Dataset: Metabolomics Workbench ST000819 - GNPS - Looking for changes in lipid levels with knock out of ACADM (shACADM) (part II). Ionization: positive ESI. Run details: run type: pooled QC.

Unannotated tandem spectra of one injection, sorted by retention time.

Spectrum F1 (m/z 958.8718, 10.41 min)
strong (>30%): 958.869
medium (5-30%): 88.113 102.129
weak (<5%): 74.099 955.808

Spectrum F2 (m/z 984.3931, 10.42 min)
strong (>30%): 984.399
medium (5-30%): 88.114 102.129
weak (<5%): 89.118 100.114

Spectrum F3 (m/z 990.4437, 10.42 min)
strong (>30%): 88.113 905.747
medium (5-30%): 89.117 642.513 908.766 932.764 946.754
weak (<5%): 643.518

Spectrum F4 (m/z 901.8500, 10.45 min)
strong (>30%): 578.520 600.504 601.516 602.518 603.532 604.534 628.536 884.772
medium (5-30%): 599.501 606.550

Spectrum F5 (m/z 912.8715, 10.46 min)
strong (>30%): 591.530 894.856
medium (5-30%): 264.267 565.514 613.514 614.617 625.514 630.613 632.627 895.766

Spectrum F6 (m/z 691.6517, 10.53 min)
strong (>30%): 369.350 370.354
weak (<5%): 147.116 161.132 243.209 674.590

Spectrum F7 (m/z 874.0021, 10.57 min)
strong (>30%): 574.586 575.507 576.502 599.497 600.504 856.739 856.856
medium (5-30%): 573.492 574.483 758.558

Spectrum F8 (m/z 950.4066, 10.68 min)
strong (>30%): 645.945 950.402
medium (5-30%): 613.891
weak (<5%): 88.116 614.893 644.931 646.945 649.525 651.562 933.813

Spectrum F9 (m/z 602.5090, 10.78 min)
strong (>30%): 88.113 602.517
medium (5-30%): 252.269
weak (<5%): 265.251 266.294

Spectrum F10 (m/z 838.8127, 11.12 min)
strong (>30%): 565.549 838.816
medium (5-30%): 537.520 551.499 579.530 821.790
weak (<5%): 593.581 761.507 773.536 778.601

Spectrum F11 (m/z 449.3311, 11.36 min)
strong (>30%): 59.063 449.337
weak (<5%): 88.114 102.129 362.222 366.150 368.338 371.975 386.354 414.335

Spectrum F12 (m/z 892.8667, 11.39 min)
strong (>30%): 593.584 619.600 892.858
medium (5-30%): 577.516 591.569 621.617 647.631 827.662 857.703 875.840

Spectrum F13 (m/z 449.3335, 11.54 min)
strong (>30%): 59.064 449.337
weak (<5%): 88.114 368.346 414.296 431.368

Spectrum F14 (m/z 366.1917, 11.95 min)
strong (>30%): 88.113 279.092
medium (5-30%): 201.046
weak (<5%): 223.107 331.252 349.250 349.285

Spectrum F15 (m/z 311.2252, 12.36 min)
strong (>30%): 294.207 311.221
medium (5-30%): 175.111 195.172 221.117 275.200 276.194 277.176 293.211 294.179

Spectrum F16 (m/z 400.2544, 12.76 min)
strong (>30%): 88.113
medium (5-30%): 102.128 271.151 383.277
weak (<5%): 74.099 132.139 341.177 382.319 383.229 383.346

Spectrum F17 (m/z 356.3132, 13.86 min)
strong (>30%): 88.113 356.315
medium (5-30%): 102.128 227.127 249.184 339.208 339.251 339.324
weak (<5%): 253.141 339.172

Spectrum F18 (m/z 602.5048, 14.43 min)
strong (>30%): 88.113 602.513
weak (<5%): 88.077 212.116

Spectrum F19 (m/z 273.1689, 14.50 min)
strong (>30%): 256.262 273.166
medium (5-30%): 88.113 220.215 238.223 256.154 256.235
weak (<5%): 59.063 214.144 255.216

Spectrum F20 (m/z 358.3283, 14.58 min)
strong (>30%): 341.092
medium (5-30%): 88.114 256.964 358.332
weak (<5%): 102.128 229.041 341.161 341.188 341.229 341.306

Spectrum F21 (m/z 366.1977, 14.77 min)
strong (>30%): 88.114 279.092 366.198
medium (5-30%): 201.046
weak (<5%): 331.256

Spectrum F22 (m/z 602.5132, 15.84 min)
strong (>30%): 88.114 602.514
weak (<5%): 88.078 212.118 525.232 585.454

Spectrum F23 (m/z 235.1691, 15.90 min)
strong (>30%): 235.169
medium (5-30%): 118.123 179.106
weak (<5%): 57.073 86.098 98.976 101.121 158.012 217.193 218.110

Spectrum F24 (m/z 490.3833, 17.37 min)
strong (>30%): 100.113 490.384
medium (5-30%): 88.114 455.333 473.261 473.338
weak (<5%): 313.271 395.232 455.365 473.358

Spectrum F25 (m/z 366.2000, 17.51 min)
strong (>30%): 88.113 279.092 366.197
medium (5-30%): 201.045
weak (<5%): 223.107 331.255

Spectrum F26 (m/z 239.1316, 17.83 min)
strong (>30%): 105.035 163.075 197.094
medium (5-30%): 133.084 152.069 155.045 169.095 170.085 197.139 222.123

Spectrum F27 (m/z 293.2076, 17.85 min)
strong (>30%): 102.128 293.207
medium (5-30%): 88.114 237.112
weak (<5%): 60.085 131.090 149.019 191.110 233.062 275.208

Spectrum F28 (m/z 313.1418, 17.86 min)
strong (>30%): 91.055 149.023 205.087 313.142
medium (5-30%): 59.064 121.026 239.071 277.216 296.230
weak (<5%): 296.196

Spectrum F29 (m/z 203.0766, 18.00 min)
strong (>30%): 82.999 101.009 143.055
medium (5-30%): 123.079 143.018 151.074 168.102 173.106 186.112 203.076

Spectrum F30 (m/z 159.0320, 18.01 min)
strong (>30%): 98.977
medium (5-30%): 54.989 97.065 141.090 159.036
weak (<5%): 56.969 71.953 75.055 81.073 123.079
